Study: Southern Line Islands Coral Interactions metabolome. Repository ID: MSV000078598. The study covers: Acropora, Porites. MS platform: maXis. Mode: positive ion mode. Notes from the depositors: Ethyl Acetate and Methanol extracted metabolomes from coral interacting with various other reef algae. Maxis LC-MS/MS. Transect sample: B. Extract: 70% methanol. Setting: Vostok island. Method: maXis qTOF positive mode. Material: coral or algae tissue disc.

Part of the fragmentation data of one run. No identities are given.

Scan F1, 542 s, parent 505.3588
strong (>30%): 109.100 329.247 391.209 415.398 447.308 485.391 485.436 486.397 487.391 503.277 503.339 503.396
medium (5-30%): 220.931 243.126 349.082 349.272 363.284 417.292

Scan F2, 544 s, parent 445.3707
strong (>30%): 112.994 126.034 141.056 143.075 153.054 169.086 245.066 272.151 274.124 284.270 305.133 306.254 359.295 372.245 403.372 429.265 443.301 445.367

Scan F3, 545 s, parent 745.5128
strong (>30%): 288.206 291.167 293.133 295.185 323.100 436.204 457.210 477.315 477.387 478.317 549.342 551.375 613.374 663.475 685.473 685.548 686.510 709.376

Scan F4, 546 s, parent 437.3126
strong (>30%): 113.000 169.025
medium (5-30%): 70.095 95.087 96.087 121.104 155.007 164.153 165.083 173.102 179.103 192.139 223.137 284.001 293.139 376.217 382.283 435.292

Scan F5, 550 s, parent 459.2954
strong (>30%): 191.003 365.300
medium (5-30%): 121.101 155.072 169.088 185.116 237.077 238.114 239.077 293.910 305.170 321.195 359.287 373.355 405.199 425.248 457.301 457.331

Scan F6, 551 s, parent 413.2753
strong (>30%): 105.042 121.073 121.102 151.153 173.105 189.013 189.092 198.133 201.127 217.160 221.976 233.144 243.139 265.224 279.198 302.145 323.296 375.257

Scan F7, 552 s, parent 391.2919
strong (>30%): 149.023 389.251
medium (5-30%): 95.083 121.026 137.138 138.140 146.094 150.025 151.148 184.881 192.075 224.113 269.144 275.132 294.224 335.195 359.291 389.301

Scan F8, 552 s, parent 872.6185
strong (>30%): 169.024 437.300 477.317 478.323 479.323 479.336 482.525
medium (5-30%): 137.054 267.266 403.326 407.245 416.259 417.256 417.299 419.309 438.487 474.354 483.537

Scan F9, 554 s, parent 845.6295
strong (>30%): 477.318 478.323
medium (5-30%): 297.679 361.237 391.288 392.305 441.256 473.377 474.303 474.354 475.359 478.002 479.329 481.270 482.530 510.550 842.498 843.528

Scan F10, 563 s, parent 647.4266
strong (>30%): 95.087 107.963 123.119 165.083 177.087 235.137 281.139 291.221 307.156 309.168 312.330 317.287 321.163 475.268 486.355 644.404 645.432 645.490

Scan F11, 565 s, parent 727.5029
strong (>30%): 390.339 391.284 392.283 685.428
medium (5-30%): 141.126 195.778 249.117 251.100 263.133 264.184 329.271 343.210 361.208 361.327 395.237 482.273 555.355 724.510

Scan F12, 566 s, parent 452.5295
strong (>30%): 111.077 111.115 112.999 127.117 139.077 155.107 155.136 165.165 169.029 183.067 208.106 211.085 215.252 228.277 242.281 290.007 307.152 449.303
